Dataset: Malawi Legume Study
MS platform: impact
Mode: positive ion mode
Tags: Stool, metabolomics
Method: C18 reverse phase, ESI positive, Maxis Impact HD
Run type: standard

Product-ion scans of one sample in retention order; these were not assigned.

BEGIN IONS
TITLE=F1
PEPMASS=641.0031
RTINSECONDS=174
182.976 8
185.011 9
218.104 8
247.932 7
289.943 8
350.934 8
353.958 7
359.251 8
437.979 7
558.990 8
561.993 10
582.021 8
602.018 47
603.034 8
618.388 8
621.989 9
628.590 8
641.007 100
END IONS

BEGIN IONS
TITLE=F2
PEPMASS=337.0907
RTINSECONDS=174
115.043 46
119.023 49
145.098 47
158.976 34
176.998 53
195.076 34
211.095 34
231.043 46
252.017 34
269.189 36
271.770 37
271.898 34
272.000 46
275.252 37
287.070 47
294.937 34
331.204 100
333.088 36
END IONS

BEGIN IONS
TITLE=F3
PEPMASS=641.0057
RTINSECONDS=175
201.896 8
243.936 10
274.930 9
277.099 8
289.035 8
371.965 10
435.979 9
455.989 14
464.015 8
508.156 12
518.018 8
526.500 9
530.889 10
602.027 89
603.039 19
617.966 8
637.973 10
641.007 100
END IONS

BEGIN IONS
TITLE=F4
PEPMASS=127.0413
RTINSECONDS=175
82.071 8
84.960 34
85.063 7
102.969 25
112.023 6
116.989 11
120.976 5
127.039 100
END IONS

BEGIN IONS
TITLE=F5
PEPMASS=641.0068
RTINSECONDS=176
212.905 14
298.704 9
373.960 11
391.961 10
393.964 15
455.986 10
459.962 9
519.012 13
524.452 12
538.013 15
544.967 15
562.016 12
564.167 9
574.197 10
597.985 13
602.021 67
622.026 12
641.005 100
END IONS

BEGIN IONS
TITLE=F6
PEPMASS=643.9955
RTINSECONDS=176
167.008 17
167.026 27
290.120 23
297.987 22
329.104 18
415.973 31
453.065 18
454.491 16
519.976 17
528.833 16
528.899 16
538.885 16
551.941 17
602.020 82
603.029 20
606.106 16
641.005 100
641.507 75
END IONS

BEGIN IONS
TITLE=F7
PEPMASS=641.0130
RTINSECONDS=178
209.946 13
289.060 15
309.954 15
320.975 12
333.941 13
355.193 15
372.918 18
385.238 16
409.237 15
409.935 14
462.390 13
490.157 15
561.992 13
602.030 63
603.027 13
618.994 14
622.015 16
641.005 100
END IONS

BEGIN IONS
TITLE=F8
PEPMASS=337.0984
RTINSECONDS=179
114.005 9
115.036 7
149.019 5
187.113 6
189.039 5
198.932 6
212.024 5
215.054 4
215.875 4
219.022 4
244.005 6
259.002 6
275.145 5
278.969 5
293.120 4
328.931 5
335.249 4
337.102 100
END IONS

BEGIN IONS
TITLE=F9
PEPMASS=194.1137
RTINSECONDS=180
133.090 7
135.043 39
136.041 7
162.072 12
170.976 19
181.038 9
188.110 10
194.115 100
END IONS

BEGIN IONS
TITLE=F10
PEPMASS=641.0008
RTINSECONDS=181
175.111 5
195.910 6
229.033 4
242.926 5
271.081 5
309.957 4
332.012 4
342.924 4
455.991 6
508.494 5
512.083 5
540.012 11
562.825 4
586.300 5
602.026 44
622.040 5
639.386 4
641.005 100
END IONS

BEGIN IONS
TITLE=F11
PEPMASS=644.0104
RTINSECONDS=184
125.099 3
288.943 3
329.952 2
374.377 2
378.929 2
478.330 2
502.445 2
517.999 4
582.014 7
601.394 2
602.017 18
619.961 3
622.030 4
641.006 16
641.493 6
641.993 5
642.028 3
644.010 100
END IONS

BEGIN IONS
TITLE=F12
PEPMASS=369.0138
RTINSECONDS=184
95.090 37
125.996 37
142.169 41
181.041 40
183.037 53
255.934 35
267.934 36
287.950 52
300.114 40
309.978 35
317.709 42
328.956 33
338.999 33
348.746 47
349.004 81
358.014 100
359.250 56
359.341 38
END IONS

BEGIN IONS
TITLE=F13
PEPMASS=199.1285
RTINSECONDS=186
76.930 4
78.933 4
84.961 4
89.114 5
125.001 4
158.005 4
159.005 4
161.997 3
165.011 3
168.015 5
171.026 3
174.981 5
175.993 4
176.011 4
176.978 10
181.050 4
194.984 3
199.129 100
END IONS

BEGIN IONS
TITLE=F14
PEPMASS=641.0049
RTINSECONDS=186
163.949 9
203.969 11
211.923 10
301.089 10
309.964 14
337.103 11
338.107 11
371.965 13
412.951 11
424.858 11
499.980 16
517.997 10
541.999 10
582.029 15
602.023 87
603.027 10
626.281 12
641.004 100
END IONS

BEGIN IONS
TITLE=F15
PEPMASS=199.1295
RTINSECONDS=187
86.094 7
95.082 7
111.106 6
130.121 7
146.963 6
151.969 7
154.059 7
165.123 6
166.038 8
166.074 6
175.036 7
175.992 7
176.011 10
176.969 11
178.782 7
182.121 7
189.013 7
199.130 100
END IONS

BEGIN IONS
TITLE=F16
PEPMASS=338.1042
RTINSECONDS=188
127.036 16
157.906 16
171.061 15
179.061 14
184.061 16
209.019 20
235.006 14
248.934 20
249.037 19
250.964 15
260.952 23
261.970 22
265.950 15
285.931 14
297.349 14
313.202 33
322.968 15
338.106 100
END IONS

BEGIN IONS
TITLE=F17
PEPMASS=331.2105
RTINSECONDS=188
109.056 82
126.987 85
155.069 79
168.067 74
172.113 68
176.989 68
209.071 68
211.144 85
243.058 85
247.125 68
250.153 76
277.169 65
298.113 71
306.100 91
311.056 76
327.894 85
329.160 79
329.193 100
END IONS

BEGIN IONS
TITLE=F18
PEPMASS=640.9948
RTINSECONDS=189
285.967 13
337.099 11
358.969 11
369.924 13
371.347 12
377.111 11
388.435 12
393.963 18
396.333 11
493.443 10
520.815 10
574.017 16
581.943 12
583.032 10
602.028 82
622.024 30
637.973 12
641.003 100
END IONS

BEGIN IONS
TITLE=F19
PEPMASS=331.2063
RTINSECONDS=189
98.987 5
149.062 10
189.118 5
204.961 5
222.915 8
244.083 7
246.028 6
265.115 4
269.136 5
281.002 6
285.062 16
302.890 6
304.930 8
305.215 6
306.380 10
322.903 7
329.190 35
331.209 100
END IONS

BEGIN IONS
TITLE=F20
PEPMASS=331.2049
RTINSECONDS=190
85.067 6
110.107 7
116.059 5
149.059 19
151.092 5
171.044 5
191.177 5
194.951 6
209.191 9
222.941 8
230.951 6
251.123 6
256.924 5
283.093 6
310.018 5
311.217 6
329.201 14
331.207 100
END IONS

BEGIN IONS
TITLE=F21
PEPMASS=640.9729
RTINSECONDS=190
179.970 16
219.199 14
246.912 14
251.990 14
265.907 14
310.920 14
341.275 15
352.942 13
419.733 42
455.989 22
456.907 17
457.499 18
509.856 13
540.034 20
563.000 21
582.018 20
602.018 100
603.025 17
END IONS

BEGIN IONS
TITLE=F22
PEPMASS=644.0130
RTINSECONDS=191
234.923 4
236.035 5
285.914 3
305.276 4
331.955 6
441.080 4
469.543 3
518.004 8
520.284 4
602.023 10
603.048 5
622.030 6
639.966 3
641.010 8
641.349 4
641.505 7
642.213 4
644.010 100
END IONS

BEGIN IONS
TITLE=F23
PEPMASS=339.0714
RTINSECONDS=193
127.038 5
154.058 8
156.070 5
180.084 5
185.000 4
214.051 7
217.032 6
239.106 6
247.941 6
257.041 5
273.089 5
317.192 4
330.125 5
331.215 14
333.002 7
337.101 100
337.227 10
339.072 52
END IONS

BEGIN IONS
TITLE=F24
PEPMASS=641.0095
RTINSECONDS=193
270.971 30
303.185 14
312.935 16
318.988 17
372.899 14
393.935 24
433.863 15
467.279 18
487.225 14
514.960 21
529.811 19
562.000 20
582.012 24
599.969 18
602.022 81
603.036 15
635.974 21
641.008 100
END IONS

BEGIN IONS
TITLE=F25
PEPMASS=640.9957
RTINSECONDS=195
232.925 21
270.923 17
329.886 18
381.324 16
415.965 33
418.967 22
421.878 21
446.196 16
502.004 19
513.590 16
518.012 25
520.950 20
527.478 18
542.774 18
562.012 29
567.961 17
602.017 100
622.038 66
END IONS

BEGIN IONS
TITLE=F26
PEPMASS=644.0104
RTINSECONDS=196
333.061 100
334.064 19
335.054 5
337.105 4
602.022 4
641.010 4
644.007 10
END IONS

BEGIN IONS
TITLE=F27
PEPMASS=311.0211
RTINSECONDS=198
92.051 18
108.045 27
110.060 3
141.052 4
154.061 10
155.068 8
156.010 64
156.076 100
157.012 4
157.079 5
173.056 6
218.021 12
230.078 4
236.032 4
245.101 15
246.105 3
END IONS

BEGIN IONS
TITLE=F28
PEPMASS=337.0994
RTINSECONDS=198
158.929 25
176.933 25
181.026 38
224.155 32
233.030 25
250.931 47
251.090 27
267.875 29
272.267 26
273.081 40
293.071 41
296.962 30
305.910 29
305.969 32
309.134 36
320.932 29
331.138 33
335.062 100
END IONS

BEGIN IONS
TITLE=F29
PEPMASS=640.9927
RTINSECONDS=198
195.976 14
213.971 17
228.972 16
235.080 18
253.879 14
301.996 14
311.003 16
333.062 100
398.019 16
403.010 19
413.943 17
418.948 21
522.007 19
542.011 17
602.020 61
608.876 16
622.021 15
641.002 99
END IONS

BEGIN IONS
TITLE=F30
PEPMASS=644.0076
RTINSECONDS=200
244.915 3
245.910 2
249.902 2
330.960 2
349.996 2
521.997 2
542.007 2
551.218 2
599.371 2
602.023 9
603.022 5
622.021 3
637.978 2
641.006 20
641.506 7
641.747 2
642.004 4
644.008 100
END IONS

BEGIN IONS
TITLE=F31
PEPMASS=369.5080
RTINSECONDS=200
101.043 30
105.070 32
120.979 30
162.875 34
190.978 32
192.121 39
204.033 28
233.080 29
247.928 63
287.987 31
289.946 39
305.993 31
306.984 61
318.002 30
338.716 49
349.000 100
355.953 46
358.007 51
END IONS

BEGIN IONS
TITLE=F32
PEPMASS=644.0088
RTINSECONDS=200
301.054 2
333.982 2
337.110 3
348.996 2
393.466 2
415.985 4
533.867 2
562.013 5
575.059 2
582.065 3
602.026 13
622.031 3
637.965 2
640.903 5
641.005 29
641.511 7
642.006 4
644.012 100
END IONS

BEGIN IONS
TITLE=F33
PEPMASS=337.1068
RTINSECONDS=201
99.985 6
109.066 8
140.066 8
163.026 5
185.033 7
210.997 9
227.041 6
237.083 6
252.967 5
258.858 7
285.879 7
287.150 5
289.942 6
312.901 7
314.173 6
320.060 8
331.213 8
337.105 100
END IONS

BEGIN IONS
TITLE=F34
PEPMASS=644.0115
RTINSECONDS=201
142.939 2
143.120 2
280.092 2
290.002 2
337.121 2
439.429 2
455.308 2
455.996 3
553.027 3
562.019 2
582.015 2
601.973 2
602.023 10
603.037 3
622.022 3
641.003 28
641.513 11
644.008 100
END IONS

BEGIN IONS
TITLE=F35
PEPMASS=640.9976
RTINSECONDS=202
130.068 12
204.975 9
263.077 12
264.081 9
266.925 10
290.014 14
317.181 16
330.949 12
331.952 15
520.006 10
542.001 19
562.016 9
582.039 13
589.198 11
595.401 12
602.031 73
603.036 11
641.005 100
END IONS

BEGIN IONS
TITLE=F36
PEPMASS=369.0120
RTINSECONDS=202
159.000 30
175.147 30
201.076 43
224.012 29
224.057 33
229.915 41
247.928 100
248.914 29
254.017 50
268.879 30
276.997 39
289.936 33
289.987 30
291.921 31
316.934 48
355.941 29
358.003 50
367.211 29
END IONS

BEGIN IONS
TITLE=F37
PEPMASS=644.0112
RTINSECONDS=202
110.113 2
212.916 2
217.074 2
291.009 2
328.004 2
379.017 2
410.911 2
441.969 2
455.979 2
533.032 2
539.997 2
559.178 2
564.369 2
602.022 8
622.015 3
637.976 2
641.000 22
644.012 100
END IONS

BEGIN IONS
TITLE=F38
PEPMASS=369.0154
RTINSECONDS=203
122.043 31
187.147 26
244.923 31
247.927 84
279.263 30
282.981 29
288.000 27
288.726 40
292.896 30
308.998 29
313.936 31
328.004 48
339.000 50
344.208 30
349.009 60
354.749 27
358.017 35
360.016 100
END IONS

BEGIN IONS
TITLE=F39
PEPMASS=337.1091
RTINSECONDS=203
117.093 59
137.026 100
176.106 76
179.030 59
194.958 94
237.200 68
244.018 76
253.033 76
273.064 85
275.123 82
285.040 76
292.917 82
292.948 62
297.054 71
310.899 71
315.069 65
319.932 91
331.211 94
END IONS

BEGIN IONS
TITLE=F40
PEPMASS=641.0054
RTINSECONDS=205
82.029 10
223.048 10
247.039 10
283.873 10
312.930 11
376.898 10
384.650 11
433.435 11
436.985 10
497.007 10
518.004 12
569.888 10
576.522 10
582.015 12
602.022 74
602.290 10
622.030 15
641.009 100
END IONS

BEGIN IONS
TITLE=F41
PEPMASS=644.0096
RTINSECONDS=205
210.955 3
306.906 5
320.985 3
373.235 4
373.958 3
391.975 4
420.125 5
459.983 4
527.505 5
555.124 3
589.008 4
602.022 35
622.021 6
641.001 24
641.179 4
641.305 4
641.505 6
644.008 100
END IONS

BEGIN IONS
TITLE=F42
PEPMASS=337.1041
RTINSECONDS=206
81.072 5
177.004 4
188.112 4
190.960 3
191.015 3
192.948 4
219.016 4
260.061 5
275.745 4
281.953 4
288.065 5
292.947 3
311.934 4
313.011 3
326.169 4
327.936 4
335.184 3
337.101 100
END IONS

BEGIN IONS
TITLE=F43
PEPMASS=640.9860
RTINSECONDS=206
185.010 20
215.113 19
282.970 22
309.049 17
333.959 24
336.950 28
351.864 21
402.052 20
429.484 19
430.941 17
461.076 24
541.992 18
562.214 18
582.023 19
602.021 100
603.025 23
615.254 18
622.039 19
END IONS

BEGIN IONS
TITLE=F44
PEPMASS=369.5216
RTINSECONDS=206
212.914 50
229.917 39
243.936 31
245.931 32
246.914 61
247.930 71
289.065 31
297.989 53
327.997 75
338.710 30
338.999 30
347.739 40
349.002 100
350.700 35
352.934 31
357.729 50
357.999 36
360.006 35
END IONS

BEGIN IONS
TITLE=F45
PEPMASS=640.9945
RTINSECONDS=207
145.113 8
211.058 8
212.965 8
244.937 10
288.988 8
331.951 11
337.104 10
392.972 9
444.004 8
470.521 8
488.155 8
518.000 11
540.001 13
546.971 14
581.985 13
602.022 56
603.033 8
641.003 100
END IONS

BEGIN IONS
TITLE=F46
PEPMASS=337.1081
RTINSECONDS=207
140.067 84
176.078 100
211.026 71
214.031 61
224.941 58
245.069 81
253.003 94
274.976 68
287.106 61
287.983 65
288.119 58
289.213 61
319.292 71
320.983 61
327.042 61
331.129 61
331.201 81
331.226 65
END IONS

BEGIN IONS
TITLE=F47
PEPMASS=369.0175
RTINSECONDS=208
152.981 33
167.936 32
181.074 33
183.958 35
184.969 29
229.921 34
246.920 37
268.111 30
271.929 42
289.209 39
324.272 33
327.979 66
348.680 38
348.996 100
353.961 29
355.022 49
360.012 40
369.013 41
END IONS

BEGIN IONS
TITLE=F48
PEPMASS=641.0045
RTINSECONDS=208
146.980 15
187.085 13
206.975 14
221.035 14
227.922 10
243.160 12
248.957 10
265.124 10
283.010 12
366.905 10
388.859 10
439.509 14
555.062 14
560.774 11
602.024 77
603.023 28
617.951 11
641.005 100
END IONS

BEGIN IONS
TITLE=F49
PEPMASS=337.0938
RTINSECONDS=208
103.074 61
141.024 64
150.062 75
190.982 64
209.037 56
243.166 53
244.029 53
264.958 94
267.088 64
291.889 53
307.006 53
310.938 97
319.307 97
329.201 100
331.172 61
331.200 58
332.207 64
335.184 58
END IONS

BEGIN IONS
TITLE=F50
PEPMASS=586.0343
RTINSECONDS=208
89.050 25
137.956 28
189.049 24
212.094 28
243.942 35
244.924 31
245.938 36
290.929 24
331.222 24
340.942 25
393.981 36
455.990 35
475.988 33
493.994 33
498.658 27
520.058 34
551.443 36
558.018 100
END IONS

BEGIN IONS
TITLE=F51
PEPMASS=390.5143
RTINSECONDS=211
150.900 21
165.010 20
170.931 30
184.123 25
185.945 18
189.003 19
298.991 23
314.960 20
318.035 19
341.253 25
349.002 56
357.228 24
358.008 22
360.008 100
367.002 20
369.019 56
376.999 30
388.242 22
END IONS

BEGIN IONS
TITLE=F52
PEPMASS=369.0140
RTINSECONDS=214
109.101 45
117.091 82
147.066 49
149.135 41
196.921 59
227.931 49
247.932 83
284.936 43
337.725 45
339.000 80
343.744 49
347.001 66
348.678 42
350.012 45
354.907 51
358.005 43
360.012 100
369.010 42
END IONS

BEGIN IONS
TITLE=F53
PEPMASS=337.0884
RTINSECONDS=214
143.005 72
159.005 62
238.869 76
244.935 59
249.131 55
275.069 62
286.900 69
303.234 79
315.888 55
316.987 83
331.219 62
335.008 69
335.133 100
335.192 72
335.274 83
END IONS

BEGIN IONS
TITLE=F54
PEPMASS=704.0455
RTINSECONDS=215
83.016 6
208.968 6
246.941 6
322.959 6
383.050 6
467.152 6
536.987 7
602.016 13
607.425 7
622.047 13
622.985 6
623.028 8
634.938 6
644.017 100
645.016 12
670.260 6
696.145 6
697.994 9
END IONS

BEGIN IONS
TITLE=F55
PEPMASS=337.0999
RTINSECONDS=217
117.067 4
152.970 4
209.022 5
218.773 5
252.918 3
275.045 5
284.939 4
290.932 4
292.953 3
311.069 4
312.049 5
314.210 3
324.846 5
327.231 5
331.210 5
331.999 3
335.292 4
337.102 100
END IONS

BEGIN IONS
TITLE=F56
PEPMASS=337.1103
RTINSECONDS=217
101.063 42
133.092 72
136.948 56
162.003 42
210.979 42
223.950 65
225.098 42
251.970 56
256.878 46
289.025 44
295.010 42
303.104 42
305.134 42
305.718 100
317.054 53
317.964 44
331.220 82
335.168 54
END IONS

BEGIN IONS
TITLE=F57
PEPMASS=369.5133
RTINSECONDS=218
129.056 58
175.014 65
247.933 67
248.994 60
254.940 62
256.875 67
265.939 73
288.922 100
288.983 85
296.943 75
331.220 67
338.003 62
340.231 71
347.740 96
347.995 75
349.000 98
365.136 60
366.984 60
END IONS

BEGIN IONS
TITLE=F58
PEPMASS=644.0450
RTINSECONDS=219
115.037 12
213.121 12
298.901 12
345.130 14
373.962 22
426.379 12
435.972 16
517.990 33
575.865 12
583.973 11
599.062 12
602.020 73
603.026 14
637.970 12
641.002 100
641.233 21
641.504 34
642.007 17
END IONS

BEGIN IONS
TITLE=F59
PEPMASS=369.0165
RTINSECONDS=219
142.998 48
155.003 47
184.915 52
193.987 53
208.036 47
212.907 53
229.916 53
239.943 48
265.944 100
272.769 58
277.975 53
286.993 55
321.057 77
329.948 50
342.186 48
348.724 48
349.003 84
358.004 68
END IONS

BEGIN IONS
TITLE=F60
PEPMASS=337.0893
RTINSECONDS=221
89.061 31
153.102 36
182.965 39
194.074 28
200.215 28
200.934 37
214.908 32
223.011 27
237.960 37
251.077 37
267.174 32
273.009 40
280.946 43
294.968 33
311.965 39
320.079 28
321.261 33
331.213 100
END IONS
